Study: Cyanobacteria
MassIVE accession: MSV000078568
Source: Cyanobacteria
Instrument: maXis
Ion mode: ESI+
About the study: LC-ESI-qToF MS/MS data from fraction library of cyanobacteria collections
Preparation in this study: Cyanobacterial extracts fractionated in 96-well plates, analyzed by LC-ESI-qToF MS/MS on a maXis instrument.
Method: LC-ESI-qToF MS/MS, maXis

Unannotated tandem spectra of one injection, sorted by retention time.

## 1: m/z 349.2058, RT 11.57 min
peak_mz I
143.0332 273
206.7930 266
215.1759 273
234.0370 302
247.0867 302
253.2468 259
289.2595 259
326.3662 345
347.1431 668
347.2556 999

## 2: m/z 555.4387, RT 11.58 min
peak_mz I
114.0043 224
119.0852 241
165.1276 999
217.0834 228
265.9632 228
275.1287 210
281.2513 272
343.2230 732
344.2328 333
345.1153 232
345.2367 272
453.3526 281
454.3489 219
516.5027 245
552.4689 289
552.6069 368
553.3942 522
553.6130 316

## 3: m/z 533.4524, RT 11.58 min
peak_mz I
109.1002 205
125.0613 196
126.0984 184
137.0957 209
189.1010 205
235.1338 314
236.1455 226
254.2929 284
279.1541 196
284.2917 217
289.7876 230
306.2081 276
309.2419 196
386.1727 217
492.2921 201
518.1323 247
526.5698 201
531.4010 999

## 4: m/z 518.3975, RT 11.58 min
peak_mz I
145.1042 101
149.0625 127
149.0965 113
181.1673 143
187.1411 110
188.1553 104
212.1081 497
217.9346 129
219.1762 120
265.8172 106
270.3136 256
287.1646 113
300.0060 113
329.2459 999
330.2474 209
458.3908 161
510.5586 115
515.3572 161

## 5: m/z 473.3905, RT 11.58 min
peak_mz I
135.0018 422
200.9521 466
215.7864 433
245.1165 455
261.1845 433
268.9380 510
313.1494 455
328.8588 444
347.1925 544
363.9969 422
412.0324 433
421.5030 455
431.2422 466
436.3365 533
470.3099 477
470.3401 999
470.4351 422
471.2794 710

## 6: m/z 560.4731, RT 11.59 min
peak_mz I
148.1164 136
156.1382 158
172.1166 155
187.0758 142
193.0791 142
235.2044 142
331.2319 266
345.2424 234
346.2424 357
347.2550 225
355.1750 164
377.2724 142
405.3857 152
484.8184 164
511.5439 164
513.3821 155
557.4161 999
558.4202 680

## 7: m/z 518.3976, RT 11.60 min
peak_mz I
96.0870 57
145.1025 51
149.1279 72
172.1151 84
205.1531 75
212.1071 290
213.1107 116
270.3143 89
299.2029 55
307.2221 73
307.2592 52
308.2448 53
329.2443 999
330.2496 266
331.2529 54
458.4009 71
459.4101 82
516.3807 77

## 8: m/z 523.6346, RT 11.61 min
peak_mz I
121.0652 434
172.1181 999
270.3156 805
299.9934 697
301.0011 488
301.9953 612
311.1973 821
312.2041 558
312.3288 682
324.3585 457
329.2430 573
340.3615 643
464.5221 550
484.2016 937
512.0879 449
520.3647 906
521.3229 635
521.4592 635

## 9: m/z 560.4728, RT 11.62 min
peak_mz I
50.9904 345
95.0830 256
117.0523 274
156.1409 303
157.1386 262
249.1144 291
253.2083 303
282.2814 262
315.1914 321
331.2192 541
374.8982 333
447.8683 291
484.3756 386
540.4697 386
557.4169 999
558.3601 274
558.4201 951
558.5598 630

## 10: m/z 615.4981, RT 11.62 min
peak_mz I
183.1466 201
217.1213 210
244.1387 210
258.1567 214
263.1014 230
305.1723 214
322.2368 206
361.2283 399
405.2590 518
406.2745 337
425.6515 230
429.3311 312
467.3712 247
569.4223 247
612.4306 358
612.4557 399
613.3414 941
613.4478 999

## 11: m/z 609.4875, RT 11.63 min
peak_mz I
136.1433 717
242.1482 456
271.0287 420
301.2870 427
317.2717 724
319.2856 724
333.3106 623
353.2808 601
404.9850 514
539.1760 413
543.5431 500
573.4802 557
606.5236 608
606.5938 999
606.7302 449
607.4648 434
607.5598 659
609.4807 978

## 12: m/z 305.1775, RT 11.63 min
peak_mz I
93.0882 759
104.0674 468
115.0002 632
121.1244 506
137.1694 607
165.1360 582
172.1297 443
187.0882 443
189.1630 443
214.0461 518
223.9153 569
234.2446 518
247.1761 506
273.1858 518
284.0056 481
303.1928 544
303.2213 872
303.2531 999

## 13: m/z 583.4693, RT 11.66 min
peak_mz I
172.1480 147
292.3374 135
293.2669 999
294.2688 247
303.2542 174
313.2693 286
321.3035 137
322.2831 130
331.2909 142
350.8757 130
365.3270 140
375.3236 127
493.6512 149
544.4344 120
580.5035 127
580.5637 140
580.7563 192
581.5377 149

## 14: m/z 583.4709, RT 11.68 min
peak_mz I
121.1002 86
171.1203 86
181.0518 91
235.1315 197
242.9181 134
255.1341 88
282.3140 141
293.2091 999
294.2107 232
299.1752 88
313.2119 216
313.2535 115
314.2146 139
359.2122 93
375.2493 146
515.3693 124
517.3873 98
581.4130 124

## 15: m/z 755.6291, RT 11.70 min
peak_mz I
161.0924 957
217.1606 359
229.1618 887
243.1874 388
245.2000 854
261.1965 369
277.1961 789
341.2805 364
345.2722 999
453.3785 350
513.4296 355
737.7211 378
751.7035 364
751.7553 392
752.6718 392
753.5211 369
753.6228 378
753.7061 961

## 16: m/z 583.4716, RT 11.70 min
peak_mz I
150.0998 90
291.2868 89
293.2664 999
294.2715 213
299.2521 90
313.2737 324
314.2759 99
322.3116 94
345.2327 89
359.2814 218
375.3660 92
515.4784 149
516.4913 97
536.6825 92
580.7477 186
581.5060 147
581.5500 234
581.7639 136

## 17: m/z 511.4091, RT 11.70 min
peak_mz I
91.0694 47
107.1024 34
172.1503 58
176.1561 36
259.1460 36
277.2703 42
283.1575 36
293.2433 42
299.2573 999
300.2594 260
320.0667 36
325.8877 36
429.4152 88
468.2818 56
469.4335 38
470.2845 46
508.6812 517
509.6817 407

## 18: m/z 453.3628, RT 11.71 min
peak_mz I
74.8786 96
154.0712 142
172.1480 109
187.0732 999
188.0748 214
188.1324 115
189.0754 104
213.1340 90
223.1327 137
233.0823 145
304.7830 109
329.2378 101
389.2629 109
431.0794 101
434.5162 112
449.3908 118
451.3169 101
451.5030 101

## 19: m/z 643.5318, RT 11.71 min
peak_mz I
156.1609 229
158.9917 224
171.1544 242
196.9056 229
228.2066 224
243.2334 237
266.2008 287
287.2034 251
333.3057 547
334.3084 372
337.2750 287
349.3021 372
365.3336 255
559.5082 511
629.5956 462
640.5366 771
641.5372 565
641.5964 999

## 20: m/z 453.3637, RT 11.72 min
peak_mz I
58.9909 109
100.9860 85
141.0827 83
145.1328 102
153.1855 96
171.8216 80
187.0723 999
188.0741 172
204.9857 76
217.1408 74
239.1099 82
252.9229 76
271.1661 85
365.2734 80
371.2357 91
386.9766 78
451.3015 82
453.3617 80

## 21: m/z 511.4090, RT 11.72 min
peak_mz I
135.1395 57
144.0844 59
158.9765 57
172.1490 84
203.1915 62
219.2164 55
226.9946 105
283.1976 63
286.0989 57
299.2557 663
300.2599 212
304.9663 59
375.3576 62
468.2730 113
469.4656 60
470.2812 84
508.6829 999
509.6872 639

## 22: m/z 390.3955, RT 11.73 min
peak_mz I
93.0881 583
147.0105 866
147.1057 749
149.0530 866
209.1789 583
213.2662 799
221.1805 666
253.1857 599
276.7898 799
286.0484 999
309.0088 633
315.2256 733
321.9185 599
325.2734 733
354.3550 633
387.2860 816
388.3053 733

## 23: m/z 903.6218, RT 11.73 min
peak_mz I
226.9926 255
252.9260 237
305.1930 307
460.3163 248
492.3503 326
519.3468 592
520.3486 873
521.3497 240
522.3585 407
533.3601 396
549.3941 248
606.4006 999
607.4102 725
635.4220 266
661.4443 255
885.7435 329
886.7349 340
901.7150 292

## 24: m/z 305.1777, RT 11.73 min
peak_mz I
223.9092 735
239.1376 660
292.1977 999
303.1992 792
303.2413 754

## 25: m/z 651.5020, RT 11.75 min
peak_mz I
97.0685 184
135.1123 340
148.1207 213
187.1486 188
353.3368 213
361.2341 999
362.2355 216
373.2316 340
519.4000 234
522.6430 209
552.3778 206
560.3937 319
591.4450 206
629.4872 220
630.4713 216
648.5031 209
649.4370 323
649.4882 475

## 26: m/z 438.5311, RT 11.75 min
peak_mz I
121.1000 754
158.9672 659
168.9893 999
174.1296 961
191.1777 886
236.0650 679
273.0124 716
351.1331 716
371.1586 867
374.2079 980
393.2982 679
406.2295 867
407.2174 659
416.2388 886
435.3419 961

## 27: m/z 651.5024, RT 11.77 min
peak_mz I
105.0744 320
124.0483 305
226.9514 271
238.0573 369
273.1215 266
291.2306 344
361.2327 595
373.2347 546
447.9117 305
520.3899 275
546.3979 266
559.3908 271
591.4332 364
648.1245 305
648.4323 364
648.4850 999
649.4443 443
649.4866 517

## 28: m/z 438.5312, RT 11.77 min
peak_mz I
61.0014 829
105.1111 807
183.0685 829
217.1593 829
226.9494 765
227.1342 871
234.0730 786
242.2854 850
243.3052 893
287.2417 999
371.1541 829
373.1584 807
373.3737 786
394.4050 893
395.2987 829
399.3610 786
435.3054 977
437.0178 850

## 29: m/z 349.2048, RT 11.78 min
peak_mz I
107.0461 595
151.0125 488
197.9793 428
241.0143 464
310.2992 595
347.1659 690
347.2195 904
347.2558 999

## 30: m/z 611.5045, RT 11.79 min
peak_mz I
95.0856 71
266.2123 66
276.9795 67
282.3171 87
301.2542 64
313.2157 112
319.2162 72
321.2000 140
333.2392 999
334.2417 150
335.2549 92
347.2224 149
439.3626 71
609.3239 69
609.3678 64
609.4512 240
609.6807 77
609.7221 64
